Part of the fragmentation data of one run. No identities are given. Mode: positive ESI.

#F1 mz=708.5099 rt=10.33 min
607.391|100
495.269|90
551.332|82
663.455|75
496.278|35
552.329|35
608.382|28
439.197|27
664.449|19
553.324|13
609.386|12
665.449|10
706.600|9
666.447|8
608.309|6
215.115|6
247.233|6
705.595|5
497.260|5
118.962|5
552.384|5
692.659|5
173.113|5
669.418|5
307.109|5
287.136|5
442.240|5
554.332|4
476.235|4
279.227|4
383.147|4
392.273|4
317.220|4
552.536|4
589.514|4
145.111|4

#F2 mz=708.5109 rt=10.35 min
551.324|100
495.262|84
607.385|82
663.448|51
552.330|33
608.388|30
496.266|30
664.451|27
439.201|18
553.329|5
609.394|5
497.268|4
440.202|4
665.450|3

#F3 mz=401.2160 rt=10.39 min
352.679|100
353.181|39
353.674|34
358.000|21
246.088|20
354.681|20
297.112|17
248.087|15
326.147|14
340.978|13
115.962|13
344.662|12
271.107|12
250.071|12
339.986|11
354.166|11
368.112|10
258.064|10
148.124|10
249.097|9
373.197|9
399.298|9
309.031|8
265.049|7
348.052|7
232.053|7
264.105|7
324.654|6
355.216|4
360.183|4

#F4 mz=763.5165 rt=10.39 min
101.072|100
98.099|14
254.109|11
102.075|11
664.317|10
198.978|9
184.075|9
502.400|8
656.540|8
101.045|8
629.470|8
761.632|8
97.074|7
355.159|7
321.218|7
715.500|7
265.251|7
357.192|6
359.029|6
195.006|6
404.977|6
415.244|6
164.022|6
351.258|6
463.949|6
552.332|5
761.468|5
241.060|5
333.150|5
591.231|5
185.111|5
495.283|5
662.318|5
283.084|4
403.023|4
664.446|4

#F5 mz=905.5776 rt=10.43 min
905.575|100
903.560|41
675.329|31
902.561|24
592.278|21
625.272|20
887.576|20
901.549|17
591.266|17
676.317|15
593.282|14
555.235|12
575.272|12
265.119|11
845.649|11
626.273|11
608.531|10
885.548|10
550.255|10
401.131|10
821.618|9
331.105|9
878.622|9
624.262|9
243.949|8
245.094|8
556.218|8
530.239|8
607.274|8
631.214|8
827.585|8
599.143|8
593.210|8
888.560|8
293.175|8
901.471|8

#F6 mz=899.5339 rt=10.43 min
899.532|100
675.318|18
841.517|13
561.255|8
517.163|7
465.361|7
895.735|7
590.240|7
357.132|7
606.225|7
842.676|7
310.104|7
339.300|7
674.312|7
464.324|7
553.430|6
625.271|6
559.503|6
594.288|6
623.250|6
676.308|6
839.498|6
895.674|6
337.257|6
591.273|6
593.253|6
661.570|6
530.232|5
734.636|5
391.285|5
232.028|5
455.390|5
701.816|5
534.272|5
598.445|5
625.229|5

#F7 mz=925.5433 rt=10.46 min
923.535|100
925.538|73
261.129|24
697.299|16
922.511|15
921.526|14
923.688|14
629.268|13
555.256|12
631.250|12
907.523|12
571.231|12
921.745|11
581.217|11
542.217|11
683.293|10
615.217|10
569.198|9
647.249|9
645.250|9
262.135|9
425.335|8
627.230|8
518.208|8
642.303|8
556.242|7
829.509|7
657.262|7
698.291|7
561.177|7
509.774|7
553.231|7
594.473|7
790.472|7
922.595|7
321.093|7

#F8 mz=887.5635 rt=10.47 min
887.557|100
609.269|42
593.277|41
885.643|37
608.257|36
594.282|24
549.248|21
611.266|21
610.282|17
610.240|14
560.508|14
614.592|11
550.234|11
550.357|11
592.266|11
316.140|10
253.130|10
428.351|10
405.287|10
156.994|10
734.586|9
279.174|9
550.277|9
869.526|9
847.016|9
885.461|9
610.354|9
373.274|9
417.253|8
533.213|8
777.517|8
871.553|8
685.423|8
316.056|8
609.147|8
686.422|8

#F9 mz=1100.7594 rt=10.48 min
1100.754|100
1097.784|10
1098.777|10
559.525|8
432.220|6
1041.709|6
515.068|6
551.342|6
1040.791|6
1035.778|5
260.062|5
560.519|5
434.194|5
673.291|5
716.586|5
391.064|4
451.223|4
906.627|4
720.596|4
861.302|4
319.072|4
358.984|4
550.326|4
607.258|4
740.114|4
234.000|4
337.271|4
894.543|4
1097.680|4
413.267|4
1043.758|4
814.526|3
1040.744|3
1096.877|3
181.114|3
544.315|3

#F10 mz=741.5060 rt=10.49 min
741.511|100
549.491|11
196.089|8
172.977|8
189.128|8
686.434|8
350.229|7
631.951|7
221.191|7
393.324|7
323.078|7
738.816|7
658.590|6
683.543|6
245.077|6
615.435|6
496.389|6
194.997|6
202.983|6
685.446|6
203.055|6
559.504|6
738.611|6
387.346|6
575.516|6
433.307|6
352.952|5
591.168|5
737.217|5
256.931|5
445.029|5
442.815|5
646.076|5
385.322|5
662.643|5
492.311|5

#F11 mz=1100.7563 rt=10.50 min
1100.754|100
1098.799|14
1098.657|12
385.232|8
431.203|8
560.306|7
1039.719|7
682.278|6
433.195|6
316.028|6
661.238|6
487.237|6
805.620|6
358.195|6
925.584|6
969.789|6
845.627|6
1022.754|5
286.155|5
441.343|5
628.484|5
954.786|5
804.600|5
560.345|5
439.296|4
702.435|4
903.327|4
432.202|4
639.479|4
968.751|4
300.963|4
1040.977|4
191.032|4
243.099|4
693.351|4
752.603|4

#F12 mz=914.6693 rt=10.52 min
914.666|100
557.218|31
552.267|19
589.255|17
551.256|16
912.644|15
911.707|14
633.242|13
557.175|13
911.522|12
912.547|11
685.427|10
638.268|9
558.217|9
375.263|9
271.148|9
437.295|8
910.693|8
317.983|8
802.548|8
791.517|8
789.505|8
799.559|8
553.264|8
615.258|7
147.118|7
912.753|7
311.086|7
711.568|7
540.218|7
557.136|7
301.131|7
495.372|7
540.255|6
590.228|6
190.902|6

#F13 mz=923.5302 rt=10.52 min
569.215|100
570.212|32
923.530|28
645.236|26
646.234|16
571.218|11
647.260|9
613.203|8
920.657|7
683.277|7
920.574|5
919.588|5
642.294|5
614.216|5
907.530|5
539.225|4
921.545|4
641.294|4
644.221|4
658.277|3
648.264|3
921.610|3
542.231|3
921.768|3
645.184|3

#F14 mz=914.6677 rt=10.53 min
914.667|100
557.216|65
558.218|51
911.538|33
675.318|30
551.264|26
634.224|23
912.543|22
912.650|22
537.240|17
685.419|14
252.168|12
553.272|12
885.515|12
337.287|11
897.564|11
830.546|10
668.450|10
158.159|10
333.242|10
466.376|10
576.240|10
557.305|10
319.257|10
531.398|10
675.277|10
591.461|9
911.441|9
381.246|9
545.224|9
551.226|9
633.229|9
492.391|9
638.296|9
750.490|9
205.157|9

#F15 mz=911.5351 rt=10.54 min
557.215|100
558.217|46
911.528|22
633.229|21
909.547|8
559.227|8
601.175|8
555.229|7
634.219|6
890.700|6
467.338|6
908.726|5
909.743|5
185.015|5
909.673|4
124.086|4
560.219|4
909.481|4
307.108|4
385.265|4
909.772|4
453.337|4
779.589|4
800.529|4
907.779|4
598.422|4
602.184|4
388.135|4
494.378|4
871.342|4
213.107|4
883.577|4
908.634|4
539.242|4
603.206|4
907.577|4

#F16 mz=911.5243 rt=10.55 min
557.213|100
633.232|39
558.222|30
911.533|19
634.216|9
539.244|8
632.250|8
909.564|7
783.618|7
601.194|7
555.238|7
635.239|6
556.230|6
556.198|5
135.024|5
602.166|5
555.291|5
631.206|5
555.208|4
588.236|4
891.658|4
632.210|4
559.208|4
636.255|4
705.412|4
601.151|4
635.154|4
854.546|3
340.111|3
586.247|3
205.191|3
698.669|3
479.386|3
706.567|3
618.959|3
768.578|3

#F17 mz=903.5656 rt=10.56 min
903.565|100
661.293|66
625.270|61
623.243|53
575.262|43
901.541|42
563.226|42
493.259|33
564.232|31
516.264|30
521.260|29
593.286|27
607.242|26
505.236|24
624.237|23
609.257|22
663.322|22
548.265|20
624.266|20
520.251|19
594.258|19
886.570|19
352.271|18
626.258|18
476.299|18
557.333|18
872.552|17
433.264|17
699.322|17
240.123|17
422.182|16
547.257|16
608.236|16
857.618|16
887.548|16
175.013|16

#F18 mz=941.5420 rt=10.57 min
941.537|100
585.255|61
558.215|61
644.261|48
587.255|45
643.251|39
939.523|36
923.525|36
628.275|34
557.223|28
865.524|23
559.223|21
499.204|18
866.531|17
514.238|17
665.288|16
626.257|16
528.247|16
555.224|15
661.234|15
601.232|15
897.567|15
924.537|15
538.263|15
629.237|14
584.223|14
541.216|14
663.278|14
813.566|14
535.290|14
469.227|13
527.232|13
644.457|13
627.259|13
538.231|13
815.542|13

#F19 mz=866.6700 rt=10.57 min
866.666|100
593.281|15
720.654|8
799.017|6
181.940|5
533.257|5
505.427|5
217.155|4
301.180|4
339.182|4
592.265|4
391.270|4
353.144|4
240.057|4
797.619|4
367.157|4
478.301|4
591.493|4
387.017|4
731.166|4
460.164|3
332.261|3
605.460|3
710.449|3
819.683|3
496.218|3
576.395|3
686.596|3
473.101|3
505.096|3
596.383|3
702.389|3
285.062|3
559.546|3
576.486|3
263.226|3

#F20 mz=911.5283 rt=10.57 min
557.218|100
558.217|45
911.539|35
633.241|24
555.237|9
634.222|7
909.541|6
615.163|6
239.056|5
540.200|5
601.190|4
908.719|4
559.208|4
369.254|4
783.613|4
599.227|4
335.243|4
777.779|4
866.602|4
909.731|3
177.043|3
587.216|3
268.174|3
867.318|3
155.139|3
240.059|3
317.130|3
387.335|3
409.153|3
659.455|3
767.646|3
556.243|3
576.382|3
496.361|3
235.204|3
310.051|3

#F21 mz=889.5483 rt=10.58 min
611.249|100
539.242|94
889.559|79
610.253|66
885.657|57
615.259|51
886.665|47
551.231|36
612.246|33
552.239|26
819.610|23
887.579|23
720.642|22
887.679|19
540.238|18
550.252|15
450.763|15
593.231|15
609.263|14
117.961|13
583.238|13
408.175|12
815.043|11
253.088|11
185.155|10
402.302|10
827.299|10
191.148|10
583.207|10
621.374|9
512.801|9
665.658|9
841.668|9
539.153|8
594.266|8
608.184|8

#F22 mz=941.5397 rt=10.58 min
941.536|100
643.246|50
644.245|47
587.254|45
585.240|44
558.221|32
923.516|32
499.199|31
553.217|27
645.256|27
588.268|25
924.524|25
571.230|25
627.242|22
626.247|20
514.241|20
537.233|17
572.242|17
557.230|17
559.218|17
939.580|16
586.245|16
599.288|15
631.254|15
594.240|13
613.221|13
897.538|13
594.207|13
865.528|13
582.257|13
550.240|12
408.159|12
600.254|12
663.287|12
673.271|12
938.609|12

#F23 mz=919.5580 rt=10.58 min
919.559|100
578.285|42
622.282|28
901.550|23
902.558|22
491.244|16
536.237|15
563.260|14
535.259|14
506.258|12
492.253|11
551.267|11
564.275|11
604.271|11
609.278|11
917.638|10
605.274|10
549.240|9
591.265|9
477.270|9
917.559|9
508.276|8
569.221|8
641.306|8
534.276|8
537.240|8
651.285|8
903.558|8
579.291|8
915.670|8
504.252|7
507.275|7
550.231|7
493.271|7
475.213|7
311.119|7

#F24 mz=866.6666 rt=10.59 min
866.672|100
593.275|36
592.273|12
221.049|6
533.245|5
350.292|5
126.960|4
459.188|4
453.220|4
139.111|4
125.021|4
525.395|4
180.954|3
345.935|3
615.497|3
386.135|3
823.010|3
301.220|3
259.161|3
599.508|3
555.043|3
798.618|3
539.340|3
863.692|3
806.659|3
429.300|3
504.252|3
561.277|3
630.538|3
677.579|3
457.178|3
200.124|3
300.102|3
710.137|3
863.017|3
863.636|3

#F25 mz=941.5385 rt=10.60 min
941.541|100
585.249|36
923.528|35
558.221|34
586.248|30
644.253|26
627.251|21
645.265|20
626.244|20
673.255|18
898.554|16
925.523|15
643.254|15
866.518|15
557.209|14
924.528|14
514.227|13
311.107|13
554.215|13
499.203|12
587.259|12
815.536|11
511.212|11
594.220|10
571.239|10
526.229|10
567.235|10
631.262|10
570.217|10
613.237|9
882.527|9
897.558|8
559.245|8
588.246|8
540.205|8
629.204|8

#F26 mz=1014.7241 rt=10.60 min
1014.717|100
406.187|15
1012.720|13
124.087|8
954.733|8
618.205|6
955.749|6
332.184|5
424.201|5
605.217|5
316.180|5
1011.744|5
386.171|5
867.689|5
1010.719|5
222.083|5
876.648|5
243.939|5
497.004|4
1010.761|4
388.182|4
886.501|4
819.598|4
559.226|4
954.653|4
831.675|4
117.090|4
491.279|4
209.095|4
925.514|4
407.177|4
388.263|4
342.181|4
689.520|4
349.118|4
842.253|4

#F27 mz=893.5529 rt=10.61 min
539.242|100
540.242|46
893.554|43
615.257|33
616.263|16
541.245|10
617.263|6
612.254|5
614.240|4
538.232|4

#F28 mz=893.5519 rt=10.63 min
539.241|100
540.241|39
615.252|24
893.545|23
616.252|10
541.238|6
583.234|4
617.266|4

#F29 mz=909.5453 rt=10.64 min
909.551|100
539.243|63
540.238|31
556.234|19
907.527|18
631.247|17
906.580|17
407.215|13
555.236|12
905.659|11
557.199|11
243.154|10
470.382|10
831.014|10
581.216|9
905.701|9
907.582|9
634.204|9
905.578|9
811.461|9
247.128|8
873.543|8
475.399|8
557.246|8
595.462|8
855.690|8
524.224|7
757.602|7
399.261|7
300.998|7
745.582|7
570.261|7
630.533|7
871.725|7
408.127|7
701.997|7

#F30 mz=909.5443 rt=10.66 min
539.240|100
909.555|96
540.242|31
542.231|15
555.220|15
555.265|14
631.234|14
335.226|13
907.720|11
615.252|9
172.978|9
435.340|9
505.354|9
694.586|8
315.188|8
906.617|8
557.217|8
800.523|8
852.142|8
906.577|8
337.109|7
609.398|7
724.527|7
843.575|7
559.519|7
583.235|7
635.292|7
189.041|7
534.241|7
557.256|7
515.245|7
543.269|7
575.261|7
599.197|7
773.557|7
530.549|7

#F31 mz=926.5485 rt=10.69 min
924.537|100
923.538|89
647.242|72
926.552|56
609.392|48
648.192|46
553.214|44
629.248|39
877.656|34
511.211|31
646.273|31
647.286|31
610.388|26
538.238|25
527.201|24
580.354|23
645.237|22
589.176|21
597.217|21
646.205|21
645.273|20
337.144|20
923.460|20
95.089|20
611.387|20
594.270|19
649.246|18
924.377|18
924.623|18
639.239|18
396.083|17
537.240|17
866.708|17
866.663|17
494.381|16
907.544|16

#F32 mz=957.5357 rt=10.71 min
539.240|100
893.550|74
715.281|64
503.254|50
589.276|44
615.266|38
560.227|37
953.647|36
629.241|35
630.241|28
525.226|23
540.249|21
516.248|20
881.521|19
509.236|19
955.582|19
711.034|19
287.065|18
573.229|18
955.542|18
880.593|18
614.279|18
819.628|17
539.298|17
957.535|17
645.179|17
847.554|16
543.230|16
638.286|16
615.211|15
628.260|15
717.171|15
829.576|15
953.505|15
464.839|14
625.126|14

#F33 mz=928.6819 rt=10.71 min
928.689|100
925.547|73
926.545|45
650.183|34
648.186|34
589.175|32
591.173|28
527.199|28
649.200|23
924.508|20
925.746|20
651.180|19
525.197|19
894.527|18
101.072|17
621.213|17
571.238|17
554.228|15
926.615|15
868.649|15
648.223|15
590.184|14
537.225|14
816.559|14
628.214|14
439.040|13
555.192|13
542.230|13
907.530|12
325.003|12
528.203|12
575.511|12
361.207|12
257.986|12
435.317|12
288.168|11

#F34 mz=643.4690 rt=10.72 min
643.468|100
233.073|99
234.086|24
632.084|20
640.404|19
217.037|15
356.192|13
159.117|13
641.396|13
243.130|13
123.040|12
641.430|12
225.021|10
215.056|10
574.918|8
589.538|8
420.989|6

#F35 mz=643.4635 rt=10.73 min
233.077|100
643.464|47
640.900|29
123.118|21
587.155|19
380.434|15
535.980|12
235.091|12
251.968|12
430.297|11
641.892|10
233.033|9
511.170|9
319.764|8
245.031|8
309.069|8
639.822|8
361.264|7
604.527|7
640.554|6
520.267|6
627.145|5

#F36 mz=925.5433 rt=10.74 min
925.553|100
542.225|31
628.268|27
627.257|27
923.529|20
569.213|19
907.540|18
646.223|14
597.234|14
537.233|13
543.239|12
645.240|11
908.541|11
609.380|11
541.223|11
592.268|10
647.255|10
631.255|10
589.183|9
539.243|9
795.606|8
629.267|8
583.265|8
570.245|7
538.223|7
527.216|7
615.230|7
593.248|6
799.527|6
613.238|6
598.257|6
649.191|6
648.194|6
555.224|6
921.585|5
570.202|5

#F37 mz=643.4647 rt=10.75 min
233.073|100
234.076|30
643.462|18
266.996|11
362.318|9
149.014|8
315.234|8
141.088|7
215.035|7
249.108|7
532.315|7
411.431|7
536.960|7
529.466|6
585.354|6
640.902|6
458.017|6
640.501|5
641.547|5
525.352|5
542.108|5
481.465|5
234.044|5

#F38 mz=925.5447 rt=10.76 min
925.544|100
542.229|43
628.263|36
627.258|27
908.543|20
907.525|19
629.273|13
539.248|12
543.230|11
527.212|11
598.258|10
551.244|10
597.233|9
645.225|8
569.251|8
552.238|7
541.223|7
909.530|6
649.177|6
923.530|6
648.182|6
583.255|6
631.261|5
910.551|5
614.246|5
570.248|5
497.183|5
909.585|4
538.219|4
593.264|4
657.267|4
592.250|4
650.205|4
528.232|4
869.666|4
571.232|4

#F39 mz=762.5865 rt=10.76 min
762.578|100
651.457|37
650.475|36
362.197|28
606.466|23
135.117|21
538.337|21
538.376|21
448.319|20
652.460|20
575.493|20
288.136|17
538.211|16
289.143|16
547.430|16
464.275|15
477.185|14
372.248|14
502.303|14
234.147|14
352.159|14
488.362|14
537.291|14
760.586|13
263.100|12
466.369|12
621.495|12
273.096|12
299.174|12
418.253|12
263.157|11
652.529|11
279.195|11
334.127|11
759.532|11
331.961|11

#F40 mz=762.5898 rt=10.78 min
762.585|100
650.473|50
607.465|22
739.504|17
759.617|16
743.563|14
445.420|14
375.267|13
115.953|13
293.172|13
262.126|12
265.117|12
408.205|12
164.024|12
760.598|12
157.102|11
267.003|11
519.031|11
538.329|11
109.098|11
274.108|11
504.371|11
548.400|11
211.096|11
184.074|11
211.070|10
179.103|10
727.528|10
268.281|10
463.990|10
604.454|10
426.177|10
634.465|10
380.197|10
629.048|9
370.300|9

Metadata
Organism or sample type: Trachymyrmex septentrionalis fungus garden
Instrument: maXis
Material: fungus garden
Method: reverse phase C18, ESI positive, maXis Q-TOF
Extract: dichloromethane-methanol 2:1
Latitude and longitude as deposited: 39.71 N, 74.56 W
Project: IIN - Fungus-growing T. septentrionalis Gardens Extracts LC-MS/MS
